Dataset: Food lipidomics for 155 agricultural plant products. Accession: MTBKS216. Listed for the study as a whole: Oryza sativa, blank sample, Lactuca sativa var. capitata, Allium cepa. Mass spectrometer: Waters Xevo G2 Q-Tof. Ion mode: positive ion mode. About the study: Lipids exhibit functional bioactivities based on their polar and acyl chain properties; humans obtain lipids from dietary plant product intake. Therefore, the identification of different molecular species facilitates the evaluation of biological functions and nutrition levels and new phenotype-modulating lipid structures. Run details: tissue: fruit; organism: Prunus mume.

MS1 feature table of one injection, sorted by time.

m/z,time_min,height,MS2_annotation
671.607,7.60,2.8e3,
672.621,7.60,2.5e3,
850.703,7.62,4.2e3,
868.735,7.68,1.8e5,TG 52:6; C55H94O6 [M+NH4]+
909.763,7.68,1.4e4,
910.773,7.68,1.4e4,
874.690,7.68,2.7e3,
998.828,7.68,1.7e3,
536.435,7.70,2.8e4,
938.775,7.70,3.0e3,
984.819,7.70,2.9e3,
882.748,7.70,2.2e3,
889.669,7.70,2.1e3,
535.429,7.70,2.1e3,
694.609,7.70,1.9e3,
894.752,7.72,1.3e4,
652.652,7.74,1.9e3,
656.594,7.77,7.0e3,
880.714,7.79,8.3e4,
921.743,7.79,1.3e4,
922.749,7.79,1.3e4,
863.688,7.79,1.1e4,
197.080,7.79,5.8e3,
971.589,7.79,5.7e3,
969.587,7.79,5.0e3,
818.717,7.79,3.7e3,
908.745,7.79,2.3e3,
996.801,7.79,1.4e3,
644.594,7.84,1.0e5,C42H78NO3+
766.647,7.84,9.9e4,
855.514,7.84,1.0e4,
857.518,7.84,9.9e3,
628.572,7.84,6.0e3,
707.651,7.84,3.7e3,
685.622,7.88,1.6e4,
844.735,7.88,1.4e4,TG 50:4; C53H94O6 [M+NH4]+
686.631,7.88,1.4e4,
672.621,7.88,5.3e3,
647.609,7.88,1.9e3,
670.611,7.92,1.4e4,
870.751,7.94,1.1e5,C55H100NO6+
912.787,7.94,1.1e4,
409.378,7.94,2.4e3,
987.839,7.94,1.5e3,
911.778,7.96,1.1e4,
875.710,7.96,3.5e3,
884.762,7.96,2.6e3,
940.794,7.96,2.3e3,
898.778,7.97,6.5e3,
832.732,7.99,2.0e3,
938.804,7.99,1.9e3,
794.723,8.01,2.1e3,
696.628,8.05,3.9e3,
863.738,8.05,2.9e3,
864.755,8.05,1.8e3,
862.746,8.05,6.5e3,
700.647,8.05,2.1e3,
820.734,8.06,9.3e3,
699.637,8.06,2.6e3,
937.794,8.07,2.2e3,
896.766,8.08,2.1e4,TG 54:6; C57H98O6 [M+NH4]+
938.816,8.08,3.6e3,
641.584,8.08,2.4e3,
782.713,8.08,1.8e3,
708.650,8.12,1.8e3,
682.647,8.14,9.3e3,
773.521,8.14,1.5e3,
867.689,8.16,1.5e3,
658.610,8.17,1.4e4,
887.779,8.17,1.1e4,
851.709,8.17,6.0e3,
916.794,8.17,2.4e3,
860.769,8.17,2.3e3,
846.751,8.20,1.5e5,TG 50:3; C53H96O6 [M+NH4]+
888.788,8.20,1.2e4,
962.836,8.20,2.6e3,
872.767,8.23,8.8e4,
684.629,8.23,1.8e4,
875.779,8.23,5.3e3,
914.805,8.24,6.9e3,
913.795,8.24,6.0e3,
877.724,8.24,3.6e3,
988.859,8.24,2.1e3,
942.816,8.24,1.7e3,
726.654,8.24,1.4e3,
834.744,8.26,1.6e3,
901.798,8.26,1.6e3,
898.783,8.28,1.2e4,C57H104NO6+
788.710,8.31,5.1e3,
796.737,8.31,3.5e3,
672.627,8.34,2.6e5,
713.652,8.34,3.2e4,
1327.223,8.34,2.9e4,
714.664,8.34,2.6e4,
655.600,8.34,2.5e4,
1354.242,8.34,2.4e4,
677.583,8.34,2.2e3,
687.648,8.34,1.7e3,
828.749,8.34,1.7e3,
803.732,8.34,1.4e3,
698.642,8.38,2.1e5,C46H84NO3+
739.669,8.38,2.5e4,
740.678,8.38,2.4e4,
1379.250,8.38,1.2e4,
681.618,8.38,1.2e4,
726.672,8.38,7.6e3,
1356.248,8.38,4.4e3,
814.729,8.38,4.2e3,
768.687,8.38,3.5e3,
712.661,8.38,3.0e3,
822.751,8.42,3.5e4,TG 48:1; C51H96O6 [M+NH4]+
863.781,8.44,2.9e3,
676.602,8.44,1.5e3,
848.767,8.49,1.6e5,TG 50:2; C53H98O6 [M+NH4]+
889.792,8.49,1.5e4,
853.722,8.49,6.4e3,
964.847,8.49,3.1e3,
862.782,8.49,2.4e3,
710.664,8.49,2.4e3,
918.807,8.49,2.3e3,
915.806,8.54,3.1e3,
924.800,8.54,2.7e3,
810.749,8.54,1.8e3,
686.642,8.56,2.8e4,
727.671,8.56,6.6e3,
669.617,8.56,4.1e3,
916.821,8.56,3.1e3,
674.595,8.56,1.8e3,
754.705,8.56,1.5e3,
690.616,8.60,3.9e4,C47H80NO2+
395.367,8.60,2.1e4,
714.667,8.60,4.3e3,
753.688,8.60,4.0e3,
695.632,8.60,2.3e3,
1377.220,8.60,1.7e3,
874.782,8.63,3.8e4,TG 52:3; C55H100O6 [M+NH4]+
709.586,8.63,3.5e3,
732.662,8.63,1.6e3,
704.631,8.67,1.2e5,C48H82NO2+
409.382,8.67,8.6e4,
900.798,8.67,1.3e4,
1392.235,8.67,6.1e3,
203.180,8.67,3.6e3,
746.674,8.67,3.3e3,
191.180,8.67,2.7e3,
745.658,8.67,2.4e3,
217.197,8.67,2.3e3,
231.211,8.67,2.0e3,
177.165,8.67,1.9e3,
219.212,8.67,1.7e3,
299.275,8.67,1.5e3,
687.611,8.70,1.4e4,
795.508,8.70,2.7e3,
205.197,8.70,2.4e3,
824.766,8.76,1.9e5,
678.616,8.76,7.5e4,
383.366,8.76,4.8e4,
866.802,8.76,1.3e4,
865.794,8.76,1.2e4,
712.678,8.76,5.8e3,
690.616,8.80,3.8e4,
395.367,8.80,1.4e4,
829.722,8.80,3.5e3,
965.813,8.80,2.3e3,
838.789,8.80,1.5e3,
700.657,8.84,8.3e4,C46H86NO3+
850.781,8.84,4.1e4,
741.685,8.84,1.1e4,
683.629,8.84,6.7e3,
926.811,8.84,2.7e3,
891.807,8.84,2.4e3,
718.648,8.87,3.8e4,
423.397,8.87,3.0e4,
675.606,8.91,4.3e3,
1393.245,8.91,2.3e3,
391.284,8.91,1.5e3,
692.631,8.94,2.8e5,C47H82NO2+
397.382,8.94,1.6e5,
876.797,8.94,2.5e4,TG 52:2; C55H102O6 [M+NH4]+
1367.230,8.94,2.3e4,C94H160NO4+
734.672,8.94,4.3e3,
697.587,8.94,4.2e3,
1370.239,8.94,3.2e3,
1372.189,8.94,2.6e3,
781.499,8.94,2.4e3,
1374.209,8.94,1.6e3,
299.272,8.94,1.6e3,
733.653,8.97,1.7e3,
713.564,8.97,1.5e3,
1381.249,9.00,3.9e3,
191.178,9.02,2.1e3,
285.259,9.02,1.5e3,
409.382,9.06,4.7e4,
706.647,9.06,4.5e4,
689.623,9.06,6.6e3,
1395.267,9.06,4.6e3,
1022.881,9.08,1.7e3,
748.686,9.08,1.5e3,
660.663,9.10,3.7e3,
714.674,9.10,3.7e3,
902.813,9.11,8.2e3,
411.393,9.11,4.8e3,
928.836,9.11,2.3e3,
383.365,9.15,1.8e4,
928.828,9.15,2.9e3,
680.630,9.18,2.0e4,
1370.260,9.18,2.7e3,
870.783,9.18,2.4e3,
1369.252,9.18,1.8e3,
395.367,9.22,2.9e3,
852.798,9.25,1.6e4,
722.686,9.25,2.8e3,
423.396,9.28,3.2e4,
720.663,9.28,2.3e4,
610.646,9.28,2.8e3,
299.271,9.28,1.6e3,
1397.271,9.31,3.5e3,
831.710,9.31,2.3e3,
699.600,9.31,2.1e3,
203.178,9.31,1.9e3,
1399.293,9.31,1.7e3,
694.647,9.34,1.5e5,C47H84NO2+
397.381,9.34,1.2e5,C29H49+
1371.267,9.34,2.2e4,
879.820,9.34,3.2e3,
740.709,9.34,2.9e3,
735.676,9.34,2.4e3,
677.619,9.34,1.9e3,
783.520,9.34,1.9e3,
831.725,9.34,1.6e3,
1377.233,9.38,1.6e3,
818.773,9.40,4.7e3,
545.509,9.40,2.5e3,
904.832,9.42,6.3e3,
844.790,9.43,3.3e3,
662.679,9.48,1.0e4,
645.653,9.48,2.5e3,
615.511,9.51,1.7e3,
545.511,9.53,1.8e3,
398.379,9.54,1.6e3,
391.283,9.54,2.3e3,
409.381,9.55,3.3e3,
545.504,9.56,1.8e3,
931.855,9.57,1.6e3,
708.664,9.57,2.7e3,
411.396,9.59,2.9e3,
1006.894,9.64,5.0e3,
1032.910,9.65,3.6e3,
688.694,9.68,1.8e3,
1034.917,9.68,1.6e3,
881.833,9.73,2.3e3,
170.128,9.73,1.5e3,
1020.874,9.74,6.9e3,
880.831,9.75,3.7e3,
391.285,9.78,2.5e3,
747.663,9.80,3.2e3,
622.658,9.83,1.6e3,
638.680,9.84,8.7e3,
621.653,9.84,2.8e3,
696.664,9.86,2.9e3,
664.693,9.87,5.3e3,
391.280,9.87,1.6e3,
397.382,9.87,1.0e4,
932.860,9.91,2.1e3,
696.670,9.92,2.3e3,
391.285,10.01,2.0e3,
690.712,10.04,5.5e3,
1060.003,10.10,2.7e3,
816.678,10.19,3.7e3,
817.683,10.20,3.5e3,
790.661,10.20,2.2e3,
791.666,10.21,1.8e3,
816.675,10.25,2.4e3,
391.284,10.39,2.2e3,
666.711,10.41,3.3e3,
667.719,10.42,1.5e3,
692.727,10.44,2.1e3,
391.286,10.55,1.7e3,
170.130,10.59,1.6e3,
391.283,10.67,1.9e3,
1215.945,10.71,1.8e3,
1129.065,10.71,2.4e3,
1216.927,10.73,1.6e3,
1217.943,10.74,2.0e3,
1127.065,10.75,1.1e4,
663.607,10.79,4.0e3,
407.367,10.79,1.6e3,
962.883,10.80,1.6e3,
391.282,10.94,1.9e3,
149.024,11.14,1.6e3,
391.283,11.22,2.1e3,
1067.021,11.23,1.6e3,
954.898,11.25,5.2e3,
1068.024,11.29,1.6e3,
391.281,11.41,1.4e3,
1195.125,11.44,4.2e3,
170.129,11.54,1.6e3,
170.130,11.70,1.5e3,
1167.058,11.71,2.2e3,
149.931,11.89,1.7e3,
982.931,11.89,3.4e3,
391.284,11.93,2.1e3,
1169.072,11.98,4.1e3,
1170.075,11.99,3.5e3,
1171.085,12.03,1.5e3,
190.959,12.15,1.6e3,
170.130,12.30,1.5e3,
391.284,12.34,2.1e3,
815.669,12.54,2.0e3,
170.129,12.67,1.4e3,
188.957,12.72,1.5e3,
215.016,12.92,2.9e3,
215.017,13.21,1.6e3,
144.982,13.55,1.6e3,
147.933,14.26,1.4e3,
